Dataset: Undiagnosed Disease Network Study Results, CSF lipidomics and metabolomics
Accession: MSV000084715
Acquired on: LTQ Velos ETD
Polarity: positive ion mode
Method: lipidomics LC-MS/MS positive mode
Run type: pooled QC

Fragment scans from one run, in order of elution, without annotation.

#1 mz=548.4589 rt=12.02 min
167.1996 / 8, 357.1819 / 10, 463.1634 / 22, 467.2995 / 8,
485.1511 / 15, 488.1913 / 30, 489.2033 / 45, 490.3238 / 54,
502.2318 / 10, 512.7111 / 12, 513.3957 / 19, 528.0051 / 8,
529.6994 / 11, 530.4695 / 62, 531.2925 / 100, 536.6586 / 9,
539.6391 / 13, 542.7068 / 9

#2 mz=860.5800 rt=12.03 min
309.2527 / 4, 341.4220 / 3, 422.3779 / 3, 591.3563 / 5,
755.4297 / 5, 775.2126 / 13, 776.1044 / 6, 797.1608 / 3,
802.7747 / 4, 816.5587 / 6, 825.0328 / 3, 842.5884 / 22,
843.6322 / 100

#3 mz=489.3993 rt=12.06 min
133.0844 / 3, 134.0907 / 4, 136.1063 / 4, 162.1111 / 21,
163.0956 / 5, 163.1172 / 70, 164.1011 / 5, 190.1061 / 4,
191.1123 / 8, 192.0964 / 4, 204.0998 / 6, 205.1057 / 100,
206.1116 / 99, 223.1386 / 66, 428.3730 / 5, 429.3788 / 21,
471.3922 / 4

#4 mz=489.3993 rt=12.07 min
163.2014 / 4, 204.1970 / 4, 205.1696 / 27, 206.1476 / 23,
223.1725 / 100, 428.4358 / 8, 429.3993 / 23, 457.4095 / 79,
470.4907 / 15, 471.4243 / 20

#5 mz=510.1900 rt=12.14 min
237.0680 / 13, 238.0739 / 6, 239.0795 / 13, 460.1883 / 4,
461.1554 / 100

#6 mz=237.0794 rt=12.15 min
104.1353 / 38, 109.1099 / 7, 111.0944 / 7, 113.0645 / 5,
123.1108 / 9, 137.1053 / 7, 138.1743 / 23, 165.0842 / 6,
172.0870 / 5, 175.0119 / 8, 177.1153 / 23, 179.1895 / 29,
193.2119 / 5, 195.1496 / 14, 201.2288 / 7, 218.2081 / 7,
219.1404 / 100, 220.1859 / 14

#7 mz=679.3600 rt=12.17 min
395.3041 / 6, 449.1824 / 5, 491.3148 / 9, 519.2239 / 5,
549.3491 / 7, 565.3770 / 7, 577.1579 / 6, 591.1830 / 9,
594.1240 / 12, 595.0689 / 10, 605.3317 / 8, 619.1867 / 23,
620.5901 / 8, 621.4678 / 11, 635.0943 / 8, 643.0584 / 9,
661.3815 / 75, 662.4855 / 100

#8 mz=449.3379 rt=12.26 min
116.1221 / 64, 121.1003 / 42, 123.1176 / 45, 169.0271 / 100,
183.1636 / 36, 201.1913 / 41, 218.0853 / 41, 218.9288 / 35,
230.8030 / 33, 290.0116 / 42, 299.0908 / 35, 324.6819 / 33,
329.7583 / 37, 389.1902 / 51

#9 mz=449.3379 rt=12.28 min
141.1866 / 11, 169.1113 / 7, 290.2208 / 11, 291.2586 / 7,
319.2290 / 7, 361.2954 / 10, 363.8969 / 7, 389.1999 / 22,
390.0709 / 11, 391.1992 / 16, 405.1322 / 9, 413.3377 / 17,
416.8542 / 15, 417.7088 / 7, 430.8104 / 9, 431.4611 / 62,
432.3198 / 13, 449.3384 / 100

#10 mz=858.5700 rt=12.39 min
709.3706 / 23, 728.4914 / 28, 773.1868 / 87, 773.9204 / 60,
776.5872 / 42, 784.3340 / 39, 788.8212 / 27, 795.1265 / 26,
796.2272 / 29, 798.4387 / 100, 800.6974 / 28, 802.5503 / 24,
813.9517 / 65, 822.2955 / 56, 828.1192 / 32, 839.9381 / 42,
840.7144 / 89, 849.5105 / 61

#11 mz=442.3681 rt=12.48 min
267.0782 / 9, 311.0987 / 13, 313.1860 / 82, 330.2952 / 13,
357.2528 / 51, 358.2142 / 26, 360.7416 / 9, 369.3313 / 83,
379.8898 / 9, 381.6786 / 9, 382.3210 / 46, 383.1921 / 36,
384.3544 / 21, 386.2435 / 9, 407.4467 / 15, 424.1573 / 41,
425.2968 / 100, 434.1584 / 16

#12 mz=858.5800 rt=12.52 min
640.4236 / 45, 698.3548 / 21, 708.2129 / 21, 716.5707 / 23,
728.6140 / 23, 743.2170 / 21, 749.2922 / 22, 773.2672 / 53,
795.4403 / 26, 798.0680 / 31, 799.4790 / 26, 802.4675 / 53,
814.3088 / 44, 819.9453 / 21, 822.7540 / 28, 826.5357 / 100,
840.5616 / 73, 841.3877 / 46
